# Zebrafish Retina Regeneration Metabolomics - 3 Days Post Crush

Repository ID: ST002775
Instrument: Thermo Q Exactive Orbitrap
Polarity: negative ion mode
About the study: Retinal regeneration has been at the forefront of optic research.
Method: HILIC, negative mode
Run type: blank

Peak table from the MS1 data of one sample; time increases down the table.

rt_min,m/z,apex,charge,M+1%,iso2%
9.90,190.967,3.4e4,-,-,-
9.90,362.933,2.8e4,-,-,-
9.90,188.975,2.3e4,-,-,-
9.92,192.964,1.1e5,-,-,-
9.92,414.948,4.6e4,-,-,-
9.92,139.003,2.9e4,-,-,-
9.92,228.994,2.4e4,-,-,-
9.92,274.918,2.4e4,-,-,-
9.94,350.918,3.6e4,-,-,-
9.94,470.952,2.8e4,-,-,-
9.94,202.992,2.7e4,-,-,-
9.94,317.941,2.5e4,-,-,-
9.96,188.975,3.0e4,-,-,-
9.96,208.984,2.6e4,-,-,-
9.96,141.091,2.6e4,-,-,-
9.96,302.916,2.0e4,-,-,-
9.96,178.902,2.0e4,-,-,-
9.97,338.962,8.2e4,-,-,-
9.97,318.930,4.6e4,-,-,-
9.97,316.877,4.0e4,-,-,-
9.97,326.894,3.8e4,-,-,-
9.97,139.039,2.3e4,-,-,-
9.97,348.918,2.0e4,-,-,-
9.97,178.993,1.9e4,-,-,-
9.99,134.035,6.9e4,-,-,-
10.01,176.949,1.0e5,-,-,-
10.01,364.934,5.6e4,-,-,-
10.01,456.937,3.0e4,-,-,-
10.01,271.978,2.0e4,-,-,-
10.01,102.026,1.9e4,-,-,-
10.03,428.964,5.5e4,-,-,-
10.03,365.932,5.5e4,-,-,-
10.03,242.943,4.9e4,-,-,-
10.03,210.983,4.1e4,-,-,-
10.03,136.039,3.5e4,-,-,-
10.03,178.948,3.4e4,-,-,-
10.03,204.903,2.5e4,-,-,-
10.03,128.017,2.4e4,-,-,-
10.03,205.961,2.0e4,-,-,-
10.03,99.044,1.9e4,-,-,-
10.04,146.960,1.2e5,-,-,-
10.04,206.980,1.2e5,-,-,-
10.04,157.051,3.0e4,-,-,-
10.06,156.944,4.1e4,-,-,-
10.06,109.998,3.5e4,-,-,-
10.06,201.025,3.0e4,-,-,-
10.06,139.014,2.8e4,-,-,-
10.06,473.283,2.4e4,-,-,-
10.06,178.944,2.3e4,-,-,-
10.06,208.945,2.2e4,-,-,-
10.08,332.946,1.4e5,-,-,-
10.08,211.931,4.9e4,-,-,-
10.08,164.895,4.7e4,-,-,-
10.08,120.056,4.4e4,-,-,-
10.08,156.004,2.7e4,-,-,-
10.08,172.105,2.5e4,-,-,-
10.08,400.933,2.4e4,-,-,-
10.10,174.992,6.5e4,-,-,-
10.10,272.922,5.2e4,-,-,-
10.10,374.992,4.5e4,-,-,-
10.10,378.949,4.3e4,-,-,-
10.10,379.947,3.9e4,-,-,-
10.10,260.902,3.4e4,-,-,-
10.10,420.965,2.6e4,-,-,-
10.11,159.893,5.6e4,-,-,-
10.11,338.913,5.2e4,-,-,-
10.11,316.931,3.8e4,-,-,-
10.11,270.926,3.5e4,-,-,-
10.11,378.894,3.2e4,-,-,-
10.11,152.034,3.2e4,-,-,-
10.11,318.873,2.8e4,-,-,-
10.11,149.002,2.5e4,-,-,-
10.13,360.977,1.5e5,-,-,-
10.13,218.006,1.4e5,1,23,-
10.13,340.909,5.2e4,-,-,-
10.13,376.898,4.6e4,-,-,-
10.13,133.040,3.7e4,-,-,-
10.13,442.980,3.4e4,-,-,-
10.13,330.893,3.2e4,-,-,-
10.13,476.857,2.2e4,-,-,-
10.15,258.906,7.9e4,-,-,-
10.15,366.886,2.9e4,-,-,-
10.17,299.006,4.5e4,-,-,-
10.17,146.921,2.8e4,-,-,-
10.17,291.894,2.6e4,-,-,-
10.18,160.938,8.8e4,-,-,-
10.18,162.998,3.5e4,-,-,-
10.18,332.889,2.9e4,-,-,-
10.18,205.961,2.8e4,-,-,-
10.18,366.929,2.4e4,-,-,-
10.18,406.901,2.0e4,-,-,-
10.20,220.995,5.6e4,-,-,-
10.20,160.051,2.6e4,-,-,-
10.20,276.992,2.0e4,-,-,-
10.22,90.026,2.9e4,-,-,-
10.22,202.992,2.6e4,-,-,-
10.24,352.978,8.6e4,-,-,-
10.24,236.979,2.8e4,-,-,-
10.24,394.854,2.6e4,-,-,-
10.24,243.909,2.4e4,-,-,-
10.25,176.949,9.9e4,-,-,-
10.25,178.993,2.3e4,-,-,-
10.27,236.978,2.8e4,-,-,-
10.27,179.071,2.4e4,-,-,-
10.27,142.990,2.0e4,-,-,-
10.29,99.044,2.5e4,-,-,-
10.29,392.909,2.4e4,-,-,-
10.30,216.964,2.8e4,-,-,-
10.30,172.022,2.1e4,-,-,-
10.32,242.943,3.6e4,-,-,-
10.34,366.993,4.2e4,-,-,-
10.36,179.092,1.0e5,-,-,-
10.36,156.004,2.6e4,-,-,-
10.37,420.965,2.2e4,-,-,-
10.37,78.958,2.2e4,-,-,-
10.37,411.835,2.0e4,-,-,-
10.39,159.893,5.3e4,-,-,-
10.39,314.931,5.1e4,-,-,-
10.39,222.961,4.2e4,-,-,-
10.39,134.024,2.9e4,-,-,-
10.39,100.932,2.6e4,-,-,-
10.41,177.091,2.6e4,-,-,-
10.41,226.997,2.3e4,-,-,-
10.43,178.944,3.9e4,-,-,-
10.43,289.908,2.9e4,-,-,-
10.43,312.850,2.7e4,-,-,-
10.43,216.006,2.6e4,-,-,-
10.43,118.029,2.4e4,-,-,-
10.44,156.944,4.3e4,-,-,-
10.44,290.905,2.4e4,-,-,-
10.46,193.086,2.1e4,-,-,-
10.48,159.893,5.2e4,-,-,-
10.48,417.845,2.7e4,-,-,-
10.48,168.029,2.0e4,-,-,-
10.50,112.039,4.0e4,-,-,-
10.50,139.014,3.0e4,-,-,-
10.50,127.075,2.9e4,-,-,-
10.50,315.848,2.8e4,-,-,-
10.51,178.944,5.3e4,-,-,-
10.51,134.949,3.7e4,-,-,-
10.51,476.857,2.7e4,-,-,-
10.51,80.915,2.5e4,-,-,-
10.53,178.965,6.8e4,-,-,-
10.53,110.023,5.6e4,-,-,-
10.53,157.051,2.9e4,-,-,-
10.53,155.045,2.6e4,-,-,-
10.53,142.991,2.3e4,-,-,-
10.53,135.055,2.2e4,-,-,-
10.55,390.914,3.7e4,-,-,-
10.55,224.953,2.8e4,-,-,-
10.55,124.039,2.7e4,-,-,-
10.57,174.969,1.3e5,-,-,-
10.57,341.109,4.0e4,-,-,-
10.57,127.048,3.2e4,-,-,-
10.57,411.835,2.8e4,-,-,-
10.57,214.859,2.2e4,-,-,-
10.58,398.880,3.5e4,-,-,-
10.58,178.993,2.5e4,-,-,-
10.60,87.044,2.4e4,-,-,-
10.62,160.938,8.0e4,-,-,-
10.62,158.089,2.6e4,-,-,-
10.62,243.909,2.5e4,-,-,-
10.64,69.008,4.2e4,-,-,-
10.64,113.060,3.1e4,-,-,-
10.64,168.986,2.3e4,-,-,-
10.64,172.105,2.2e4,-,-,-
10.64,163.003,2.2e4,-,-,-
10.65,99.007,9.1e4,-,-,-
10.65,132.056,3.2e4,-,-,-
10.65,301.912,2.4e4,-,-,-
10.67,159.893,5.0e4,-,-,-
10.67,144.056,4.7e4,-,-,-
10.67,90.026,2.8e4,-,-,-
10.69,176.894,3.2e4,-,-,-
10.71,89.924,2.2e4,-,-,-
10.72,399.889,2.6e4,-,-,-
10.74,196.984,3.9e4,-,-,-
10.74,211.931,3.2e4,-,-,-
10.74,153.030,2.8e4,-,-,-
10.74,157.051,2.3e4,-,-,-
10.76,370.923,2.6e4,-,-,-
10.78,99.044,2.3e4,-,-,-
10.79,134.949,4.8e4,-,-,-
10.79,404.105,3.8e4,-,-,-
10.79,78.918,2.8e4,-,-,-
10.79,178.993,2.4e4,-,-,-
10.81,160.938,7.2e4,-,-,-
10.83,146.053,3.9e4,-,-,-
10.83,407.915,2.2e4,-,-,-
10.85,196.904,8.3e4,-,-,-
10.85,146.035,3.4e4,-,-,-
10.85,142.040,3.3e4,-,-,-
10.85,276.887,3.3e4,-,-,-
10.85,211.930,3.3e4,-,-,-
10.85,334.858,2.9e4,-,-,-
10.85,179.055,2.8e4,-,-,-
10.85,139.014,2.3e4,-,-,-
10.86,315.927,1.0e5,-,-,-
10.86,93.008,6.7e4,-,-,-
10.86,156.944,5.4e4,-,-,-
